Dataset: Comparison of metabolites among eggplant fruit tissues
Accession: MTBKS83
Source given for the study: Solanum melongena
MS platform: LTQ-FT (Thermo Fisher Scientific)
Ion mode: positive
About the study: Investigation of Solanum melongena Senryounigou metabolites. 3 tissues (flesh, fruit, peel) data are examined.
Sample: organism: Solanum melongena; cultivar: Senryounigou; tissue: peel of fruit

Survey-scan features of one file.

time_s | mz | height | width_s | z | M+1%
2103 | 238.143 | 2.4e3 | 11 | - | -
2103 | 951.490 | 2.3e3 | 11 | - | -
2103 | 1118.638 | 2.1e3 | 96 | - | -
2103 | 238.141 | 2.1e3 | 11 | - | -
2103 | 238.637 | 1.7e3 | 9 | - | -
2103 | 810.394 | 1.5e3 | 97 | - | -
2103 | 559.353 | 1.3e3 | 52 | - | -
2103 | 714.424 | 1.1e3 | 79 | - | -
2103 | 377.022 | 1.1e3 | 23 | - | -
2103 | 520.257 | 9.5e2 | 13 | - | -
2105 | 238.130 | 2.7e3 | 11 | - | -
2105 | 960.498 | 2.4e3 | 9 | - | -
2105 | 610.258 | 2.0e3 | 20 | - | -
2105 | 485.277 | 1.9e3 | 32 | - | -
2105 | 376.019 | 1.9e3 | 31 | - | -
2105 | 1494.843 | 1.8e3 | 84 | - | -
2105 | 960.527 | 1.8e3 | 9 | - | -
2105 | 1101.534 | 1.7e3 | 201 | - | -
2105 | 467.261 | 9.6e2 | 30 | - | -
2107 | 1119.691 | 3.2e3 | 45 | - | -
2107 | 520.249 | 1.6e3 | 18 | - | -
2107 | 1132.705 | 1.2e3 | 48 | - | -
2107 | 811.355 | 6.7e2 | 13 | - | -
2110 | 357.255 | 1.3e3 | 17 | - | -
2110 | 357.251 | 1.1e3 | 17 | - | -
2110 | 1123.735 | 1.1e3 | 57 | - | -
2112 | 485.256 | 1.9e3 | 40 | - | -
2112 | 1198.830 | 1.4e3 | 24 | - | -
2112 | 376.053 | 8.6e2 | 75 | - | -
2114 | 502.314 | 4.0e3 | 45 | 1 | 41
2114 | 715.505 | 2.8e3 | 98 | - | -
2114 | 485.272 | 2.6e3 | 37 | 1 | 33
2114 | 595.264 | 1.8e3 | 12 | - | -
2114 | 377.043 | 1.2e3 | 17 | - | -
2117 | 485.297 | 2.0e3 | 42 | - | -
2117 | 380.038 | 1.9e3 | 119 | - | -
2117 | 1118.599 | 1.3e3 | 41 | - | -
2119 | 714.625 | 1.5e3 | 106 | - | -
2119 | 559.342 | 1.4e3 | 109 | - | -
2119 | 1124.712 | 1.4e3 | 42 | - | -
2119 | 1322.832 | 1.2e3 | 32 | - | -
2119 | 540.927 | 8.7e2 | 20 | - | -
2119 | 1102.538 | 8.4e2 | 12 | - | -
2122 | 1132.791 | 1.1e3 | 30 | - | -
2122 | 716.541 | 1.1e3 | 38 | - | -
2122 | 1119.859 | 9.2e2 | 22 | - | -
2122 | 969.569 | 9.1e2 | 10 | - | -
2124 | 1429.102 | 1.4e3 | 57 | - | -
2124 | 405.197 | 1.0e3 | 20 | - | -
2124 | 609.320 | 7.4e2 | 52 | - | -
2127 | 1147.760 | 1.6e3 | 78 | - | -
2127 | 1102.616 | 1.4e3 | 17 | - | -
2127 | 811.374 | 1.1e3 | 61 | - | -
2129 | 377.041 | 2.1e3 | 58 | - | -
2129 | 715.609 | 1.4e3 | 91 | - | -
2129 | 380.023 | 1.1e3 | 47 | - | -
2129 | 357.255 | 1.1e3 | 17 | - | -
2129 | 717.527 | 6.3e2 | 30 | - | -
2129 | 1120.601 | 6.1e2 | 25 | - | -
2132 | 357.268 | 3.0e3 | 142 | 2 | 52
2132 | 357.277 | 1.5e3 | 119 | 2 | 68
2132 | 1123.733 | 1.0e3 | 30 | - | -
2132 | 510.356 | 9.1e2 | 25 | - | -
2134 | 686.484 | 1.1e3 | 17 | - | -
2134 | 811.394 | 7.4e2 | 30 | - | -
2137 | 378.016 | 2.2e3 | 80 | - | -
2137 | 551.854 | 2.0e3 | 77 | - | -
2137 | 716.524 | 1.7e3 | 192 | - | -
2137 | 391.284 | 1.5e3 | 62 | - | -
2137 | 304.634 | 1.5e3 | 199 | - | -
2137 | 1123.552 | 9.4e2 | 32 | - | -
2137 | 378.052 | 7.5e2 | 15 | - | -
2139 | 696.541 | 2.0e3 | 60 | - | -
2139 | 714.468 | 1.8e3 | 20 | 1 | 52
2139 | 357.774 | 1.2e3 | 171 | - | -
2139 | 357.261 | 1.2e3 | 42 | - | -
2142 | 476.246 | 1.6e3 | 15 | - | -
2142 | 476.255 | 1.2e3 | 15 | - | -
2142 | 810.891 | 1.1e3 | 42 | - | -
2142 | 540.624 | 6.6e2 | 22 | - | -
2144 | 476.262 | 3.1e3 | 12 | 1 | 28
2144 | 476.294 | 3.1e3 | 12 | - | -
2144 | 714.655 | 9.0e2 | 66 | - | -
2144 | 715.626 | 6.3e2 | 25 | - | -
2146 | 687.496 | 1.9e3 | 55 | - | -
2146 | 1118.552 | 1.1e3 | 96 | - | -
2146 | 756.513 | 7.0e2 | 27 | - | -
2149 | 376.019 | 2.3e3 | 37 | - | -
2149 | 716.578 | 1.6e3 | 37 | - | -
2149 | 188.016 | 1.2e3 | 45 | - | -
2151 | 609.266 | 1.9e3 | 103 | - | -
2151 | 540.618 | 1.5e3 | 58 | - | -
2151 | 1104.707 | 1.4e3 | 20 | - | -
2151 | 714.441 | 1.2e3 | 28 | - | -
2154 | 679.360 | 4.1e3 | 13 | - | -
2154 | 696.434 | 3.7e3 | 13 | - | -
2154 | 715.590 | 3.1e3 | 269 | - | -
2154 | 679.331 | 2.4e3 | 22 | - | -
2154 | 304.641 | 1.7e3 | 64 | - | -
2154 | 1139.570 | 1.5e3 | 22 | - | -
2154 | 696.368 | 1.1e3 | 15 | - | -
2154 | 1118.849 | 1.0e3 | 15 | - | -
2154 | 405.448 | 7.6e2 | 22 | - | -
2154 | 236.176 | 7.3e2 | 34 | - | -
2157 | 715.541 | 3.8e3 | 23 | - | -
2157 | 517.338 | 3.5e3 | 13 | - | -
2157 | 499.327 | 2.9e3 | 10 | - | -
2157 | 357.256 | 1.3e3 | 22 | 2 | 49
2157 | 810.828 | 1.1e3 | 81 | - | -
2157 | 625.248 | 7.3e2 | 20 | - | -
2157 | 550.830 | 5.3e2 | 15 | - | -
2159 | 378.029 | 1.9e3 | 79 | - | -
2159 | 357.277 | 1.4e3 | 36 | - | -
2159 | 382.029 | 1.1e3 | 44 | - | -
2159 | 1140.705 | 9.9e2 | 117 | - | -
2159 | 1133.794 | 8.6e2 | 31 | - | -
2162 | 266.232 | 2.0e3 | 39 | - | -
2162 | 1119.781 | 1.8e3 | 79 | - | -
2162 | 716.508 | 1.2e3 | 35 | - | -
2162 | 714.613 | 9.3e2 | 20 | - | -
2164 | 717.561 | 2.0e3 | 221 | - | -
2164 | 611.288 | 1.2e3 | 64 | - | -
2164 | 380.027 | 8.5e2 | 34 | - | -
2164 | 1123.767 | 8.3e2 | 29 | - | -
2164 | 117.589 | 7.9e2 | 34 | - | -
2164 | 308.001 | 5.9e2 | 22 | - | -
2167 | 357.251 | 9.4e2 | 62 | - | -
2167 | 610.234 | 5.8e2 | 19 | - | -
2169 | 1494.852 | 1.3e3 | 27 | - | -
2169 | 188.017 | 9.1e2 | 32 | - | -
2169 | 714.407 | 8.2e2 | 67 | - | -
2169 | 357.282 | 6.9e2 | 46 | - | -
2169 | 380.047 | 5.1e2 | 19 | - | -
2172 | 1120.696 | 1.2e3 | 39 | - | -
2174 | 357.286 | 9.4e2 | 56 | - | -
2174 | 1120.816 | 9.3e2 | 19 | - | -
2174 | 714.424 | 8.5e2 | 24 | - | -
2174 | 378.050 | 8.5e2 | 21 | - | -
2174 | 379.043 | 8.3e2 | 19 | - | -
2176 | 1118.775 | 3.2e3 | 73 | - | -
2176 | 551.352 | 2.7e3 | 99 | - | -
2176 | 714.606 | 1.9e3 | 57 | - | -
2176 | 1121.732 | 1.2e3 | 27 | - | -
2176 | 1123.555 | 9.9e2 | 24 | 1 | 106
2179 | 376.019 | 1.8e3 | 26 | - | -
2179 | 810.482 | 8.3e2 | 36 | 2 | 73
2179 | 540.595 | 7.0e2 | 29 | - | -
2181 | 1118.858 | 1.1e3 | 46 | - | -
2181 | 357.255 | 9.9e2 | 24 | - | -
2181 | 379.030 | 7.9e2 | 74 | - | -
2183 | 626.280 | 1.2e3 | 46 | - | -
2183 | 1102.581 | 9.8e2 | 99 | - | -
2183 | 1133.656 | 9.0e2 | 17 | - | -
2186 | 540.947 | 3.6e3 | 85 | - | -
2186 | 702.506 | 1.7e3 | 81 | - | -
2186 | 1132.705 | 1.2e3 | 31 | - | -
2186 | 1119.602 | 9.1e2 | 51 | - | -
2188 | 376.010 | 8.6e2 | 22 | - | -
2188 | 559.844 | 8.3e2 | 30 | - | -
2188 | 1123.819 | 6.7e2 | 15 | - | -
2190 | 376.019 | 1.9e3 | 20 | - | -
2190 | 526.315 | 1.5e3 | 49 | - | -
2190 | 1123.735 | 1.3e3 | 64 | - | -
2190 | 810.327 | 1.2e3 | 87 | - | -
2190 | 1119.647 | 1.2e3 | 17 | - | -
2190 | 357.769 | 1.2e3 | 66 | - | -
2190 | 608.274 | 1.0e3 | 41 | - | -
2190 | 810.851 | 8.9e2 | 77 | - | -
2190 | 714.671 | 8.1e2 | 20 | - | -
2190 | 236.179 | 6.9e2 | 26 | - | -
2190 | 610.247 | 6.7e2 | 24 | - | -
2193 | 833.518 | 4.0e3 | 149 | 1 | 42
2193 | 756.518 | 7.8e2 | 17 | - | -
2193 | 469.339 | 5.6e2 | 20 | - | -
2196 | 541.282 | 2.1e3 | 42 | - | -
2196 | 1132.832 | 7.7e2 | 24 | - | -
2198 | 599.410 | 1.6e3 | 13 | - | -
2198 | 1123.595 | 1.1e3 | 82 | - | -
2198 | 1133.706 | 8.7e2 | 52 | - | -
2198 | 380.046 | 6.6e2 | 15 | - | -
2201 | 380.022 | 1.3e3 | 48 | - | -
2203 | 687.496 | 1.7e3 | 50 | - | -
2203 | 716.538 | 1.2e3 | 20 | - | -
2203 | 376.053 | 1.1e3 | 82 | - | -
2205 | 469.354 | 3.6e3 | 69 | - | -
2205 | 378.016 | 2.0e3 | 30 | - | -
2205 | 1123.509 | 1.3e3 | 59 | - | -
2205 | 756.577 | 8.0e2 | 46 | - | -
2205 | 1140.572 | 7.9e2 | 54 | - | -
2205 | 1133.793 | 7.9e2 | 23 | - | -
2205 | 551.339 | 6.8e2 | 23 | - | -
2205 | 378.056 | 5.7e2 | 32 | - | -
2208 | 1118.645 | 1.6e3 | 69 | 1 | 59
2208 | 728.523 | 1.5e3 | 141 | - | -
2208 | 540.593 | 7.1e2 | 18 | - | -
2211 | 1123.707 | 2.4e3 | 54 | - | -
2211 | 716.508 | 7.7e2 | 27 | - | -
2211 | 378.051 | 7.7e2 | 40 | - | -
2211 | 380.025 | 7.5e2 | 25 | - | -
2211 | 683.422 | 7.4e2 | 23 | - | -
2213 | 696.360 | 1.3e3 | 48 | - | -
2213 | 609.242 | 1.2e3 | 59 | - | -
2213 | 811.374 | 6.8e2 | 30 | - | -
2216 | 714.469 | 1.8e3 | 76 | - | -
2216 | 309.206 | 1.7e3 | 10 | - | -
2216 | 680.336 | 1.6e3 | 67 | - | -
2216 | 1147.758 | 1.1e3 | 23 | - | -
2216 | 470.357 | 1.1e3 | 113 | - | -
2216 | 1101.825 | 7.9e2 | 28 | - | -
2216 | 1120.782 | 5.9e2 | 15 | - | -
2216 | 833.546 | 4.4e2 | 33 | - | -
2218 | 548.371 | 2.2e3 | 30 | - | -
2218 | 683.464 | 1.5e3 | 83 | - | -
2218 | 686.484 | 1.4e3 | 56 | - | -
2218 | 380.043 | 1.3e3 | 30 | - | -
2218 | 1124.514 | 8.6e2 | 98 | - | -
2221 | 708.468 | 1.8e3 | 34 | - | -
2224 | 378.016 | 2.1e3 | 42 | - | -
2224 | 710.484 | 1.8e3 | 32 | - | -
2224 | 810.962 | 1.3e3 | 88 | - | -
2224 | 850.546 | 1.2e3 | 20 | - | -
2224 | 610.235 | 1.0e3 | 40 | - | -
2224 | 1118.855 | 9.1e2 | 12 | - | -
2226 | 377.043 | 1.5e3 | 43 | - | -
2226 | 1121.729 | 1.3e3 | 28 | - | -
2226 | 716.594 | 1.1e3 | 88 | - | -
2228 | 1146.753 | 2.0e3 | 15 | - | -
2230 | 376.019 | 2.1e3 | 29 | - | -
2230 | 1140.616 | 1.6e3 | 43 | - | -
2230 | 811.444 | 1.2e3 | 33 | - | -
2232 | 1231.868 | 3.6e3 | 18 | 1 | 74
2232 | 172.775 | 3.3e3 | 18 | - | -
2232 | 377.040 | 2.1e3 | 18 | - | -
2232 | 172.769 | 2.0e3 | 16 | - | -
2232 | 1139.566 | 1.6e3 | 73 | - | -
2232 | 1119.558 | 1.4e3 | 21 | - | -
2232 | 172.767 | 1.3e3 | 12 | - | -
2232 | 236.180 | 1.2e3 | 18 | - | -
2232 | 1119.611 | 1.1e3 | 19 | - | -
2234 | 518.248 | 3.8e3 | 12 | - | -
2234 | 172.770 | 2.2e3 | 14 | - | -
2234 | 518.414 | 2.1e3 | 10 | - | -
2234 | 259.144 | 1.9e3 | 18 | - | -
2234 | 518.410 | 1.3e3 | 14 | - | -
2234 | 129.578 | 1.3e3 | 8 | - | -
2234 | 518.198 | 1.3e3 | 10 | - | -
2234 | 810.350 | 1.0e3 | 82 | - | -
2236 | 172.775 | 4.1e3 | 8 | - | -
2236 | 172.771 | 4.1e3 | 14 | - | -
2236 | 172.772 | 4.0e3 | 16 | - | -
2236 | 517.805 | 3.5e3 | 8 | - | -
2236 | 172.777 | 2.8e3 | 12 | - | -
2236 | 259.664 | 2.7e3 | 8 | - | -
2236 | 517.813 | 2.5e3 | 12 | - | -
2236 | 172.777 | 2.0e3 | 10 | - | -
2236 | 172.774 | 2.0e3 | 10 | - | -
2236 | 129.580 | 1.3e3 | 12 | - | -
2236 | 520.004 | 1.2e3 | 10 | 3 | 149
2236 | 1102.615 | 1.2e3 | 39 | - | -
2238 | 172.773 | 3.2e3 | 14 | - | -
2238 | 518.240 | 3.2e3 | 16 | - | -
2238 | 518.398 | 2.1e3 | 14 | - | -
2238 | 518.405 | 2.0e3 | 10 | - | -
2238 | 556.279 | 1.8e3 | 10 | - | -
2238 | 1132.706 | 1.6e3 | 22 | - | -
2238 | 304.641 | 1.6e3 | 38 | - | -
2238 | 172.768 | 1.5e3 | 12 | - | -
2240 | 259.173 | 2.2e3 | 16 | - | -
2240 | 609.267 | 1.9e3 | 25 | - | -
2240 | 518.158 | 1.1e3 | 16 | - | -
2244 | 551.352 | 1.7e3 | 16 | - | -
2244 | 810.393 | 1.3e3 | 42 | - | -
2246 | 1119.774 | 2.1e3 | 16 | - | -
2246 | 1140.746 | 1.3e3 | 50 | - | -
2246 | 378.047 | 9.4e2 | 12 | - | -
2248 | 332.280 | 2.2e3 | 16 | - | -
2248 | 610.309 | 1.2e3 | 62 | - | -
2248 | 610.249 | 1.0e3 | 10 | - | -
2248 | 756.592 | 9.9e2 | 16 | - | -
2248 | 714.606 | 9.3e2 | 12 | - | -
2248 | 1123.767 | 7.8e2 | 33 | - | -
2250 | 1102.785 | 1.5e3 | 10 | - | -
2252 | 239.129 | 1.2e3 | 12 | - | -
2254 | 655.390 | 3.6e3 | 12 | - | -
2254 | 1086.568 | 3.4e3 | 10 | - | -
2254 | 1132.674 | 2.6e3 | 10 | 1 | 91
2254 | 159.429 | 2.4e3 | 14 | - | -
2254 | 239.133 | 2.4e3 | 12 | - | -
2254 | 159.431 | 2.1e3 | 10 | - | -
2254 | 376.019 | 2.1e3 | 24 | - | -
2254 | 1118.632 | 2.0e3 | 43 | 1 | 71
2254 | 1118.552 | 1.5e3 | 35 | - | -
2254 | 715.506 | 1.5e3 | 37 | - | -
2254 | 478.354 | 1.4e3 | 12 | - | -
2254 | 380.027 | 1.4e3 | 21 | - | -
2254 | 810.962 | 1.2e3 | 85 | - | -
2256 | 159.428 | 3.5e3 | 10 | - | -
2256 | 1049.059 | 3.2e3 | 14 | 2 | 84
2256 | 1118.639 | 2.3e3 | 98 | 1 | 83
2256 | 1146.752 | 2.0e3 | 22 | - | -
2256 | 376.048 | 1.6e3 | 167 | - | -
2256 | 1132.827 | 1.1e3 | 18 | - | -
2258 | 239.139 | 4.2e3 | 14 | 2 | 40
2258 | 159.429 | 3.8e3 | 12 | - | -
2258 | 239.153 | 2.9e3 | 12 | - | -
2258 | 1184.752 | 2.9e3 | 12 | - | -
2258 | 778.538 | 2.4e3 | 24 | - | -
2258 | 1139.700 | 2.4e3 | 43 | - | -
2258 | 159.427 | 2.3e3 | 14 | - | -
2258 | 477.775 | 2.3e3 | 8 | - | -
2258 | 159.426 | 2.2e3 | 12 | - | -
2258 | 159.425 | 1.9e3 | 12 | - | -
2258 | 810.895 | 1.3e3 | 101 | - | -
2258 | 479.358 | 1.2e3 | 12 | - | -
2260 | 239.154 | 2.7e3 | 12 | - | -
2260 | 159.432 | 2.0e3 | 8 | - | -
2262 | 810.459 | 1.5e3 | 56 | - | -
2269 | 1118.771 | 2.7e3 | 27 | - | -
2269 | 715.522 | 1.8e3 | 34 | 1 | 60
2269 | 756.577 | 9.8e2 | 15 | - | -
2269 | 756.520 | 6.7e2 | 17 | - | -
2271 | 726.507 | 1.2e3 | 22 | - | -
2274 | 522.264 | 2.0e3 | 12 | 1 | 42
2274 | 522.246 | 1.5e3 | 12 | - | -
2274 | 522.271 | 1.3e3 | 19 | - | -
2274 | 609.229 | 1.2e3 | 46 | - | -
2274 | 522.304 | 1.1e3 | 19 | - | -
2276 | 810.440 | 1.6e3 | 26 | - | -
2276 | 440.278 | 1.5e3 | 10 | - | -
2276 | 551.854 | 1.2e3 | 19 | - | -
2276 | 715.487 | 1.1e3 | 24 | - | -
2276 | 1102.538 | 1.0e3 | 46 | - | -
2276 | 610.247 | 7.8e2 | 22 | - | -
2279 | 379.038 | 3.5e3 | 203 | - | -
2279 | 810.850 | 1.0e3 | 26 | - | -
2281 | 686.484 | 1.5e3 | 30 | - | -
2281 | 470.358 | 1.3e3 | 19 | - | -
2281 | 1101.826 | 8.2e2 | 15 | - | -
2284 | 518.352 | 3.7e3 | 18 | - | -
2284 | 391.284 | 1.8e3 | 69 | - | -
2284 | 377.041 | 1.8e3 | 40 | - | -
2284 | 609.267 | 1.7e3 | 94 | - | -
2284 | 1140.573 | 1.2e3 | 24 | - | -
2284 | 559.342 | 1.1e3 | 41 | - | -
2284 | 382.030 | 1.0e3 | 30 | - | -
2284 | 810.326 | 8.7e2 | 26 | - | -
2284 | 1119.603 | 8.7e2 | 24 | - | -
2286 | 259.160 | 3.9e3 | 15 | - | -
2288 | 259.158 | 2.9e3 | 15 | - | -
2288 | 519.339 | 2.7e3 | 11 | - | -
2288 | 476.278 | 2.4e3 | 18 | - | -
2288 | 834.522 | 1.8e3 | 35 | - | -
2288 | 518.292 | 1.7e3 | 20 | - | -
2288 | 811.443 | 1.0e3 | 53 | - | -
2288 | 378.057 | 8.2e2 | 48 | - | -
2290 | 532.320 | 3.5e3 | 13 | 1 | 36
2290 | 1011.627 | 3.0e3 | 8 | - | -
2290 | 248.656 | 1.9e3 | 13 | - | -
2290 | 248.654 | 1.5e3 | 11 | - | -
2290 | 518.361 | 1.4e3 | 23 | - | -
2290 | 1139.573 | 1.3e3 | 15 | - | -
2290 | 515.350 | 1.3e3 | 11 | - | -
2290 | 1102.620 | 1.2e3 | 47 | - | -
2290 | 236.179 | 5.6e2 | 18 | - | -
2292 | 532.310 | 4.1e3 | 6 | - | -
2292 | 510.356 | 3.1e3 | 35 | - | -
2292 | 532.361 | 2.9e3 | 13 | - | -
2292 | 1118.776 | 2.7e3 | 11 | - | -
2292 | 532.335 | 2.7e3 | 13 | - | -
2292 | 248.652 | 2.7e3 | 11 | - | -
2292 | 532.369 | 2.4e3 | 13 | - | -
2292 | 1118.855 | 2.0e3 | 40 | - | -
2292 | 266.170 | 1.9e3 | 6 | - | -
2292 | 519.348 | 1.6e3 | 18 | - | -
2292 | 1046.591 | 1.6e3 | 8 | - | -
2292 | 533.372 | 1.6e3 | 8 | - | -
2292 | 1123.588 | 1.5e3 | 35 | 1 | 78
2292 | 498.281 | 1.0e3 | 11 | - | -
2292 | 259.168 | 9.7e2 | 13 | - | -
2292 | 810.828 | 9.4e2 | 30 | - | -
2294 | 1123.708 | 2.6e3 | 45 | - | -
2294 | 235.183 | 2.3e3 | 6 | - | -
2294 | 1102.789 | 1.4e3 | 107 | - | -
2294 | 249.206 | 1.3e3 | 20 | - | -
2294 | 1132.790 | 1.3e3 | 81 | - | -
2294 | 308.001 | 1.2e3 | 25 | - | -
2294 | 1119.554 | 1.1e3 | 31 | - | -
2296 | 378.015 | 1.9e3 | 13 | - | -
2296 | 1101.578 | 1.4e3 | 160 | 1 | 104
2296 | 756.537 | 8.1e2 | 39 | - | -
2299 | 1119.694 | 3.1e3 | 65 | - | -
2299 | 579.294 | 2.7e3 | 16 | - | -
2299 | 1147.761 | 1.7e3 | 14 | - | -
2299 | 1101.534 | 1.7e3 | 44 | - | -
2299 | 380.023 | 1.2e3 | 129 | - | -
2299 | 1132.833 | 8.0e2 | 31 | 1 | 78
2301 | 478.317 | 3.2e3 | 14 | - | -
2301 | 597.280 | 3.2e3 | 16 | 1 | 31
2301 | 597.319 | 2.7e3 | 16 | - | -
2301 | 266.232 | 1.4e3 | 154 | - | -
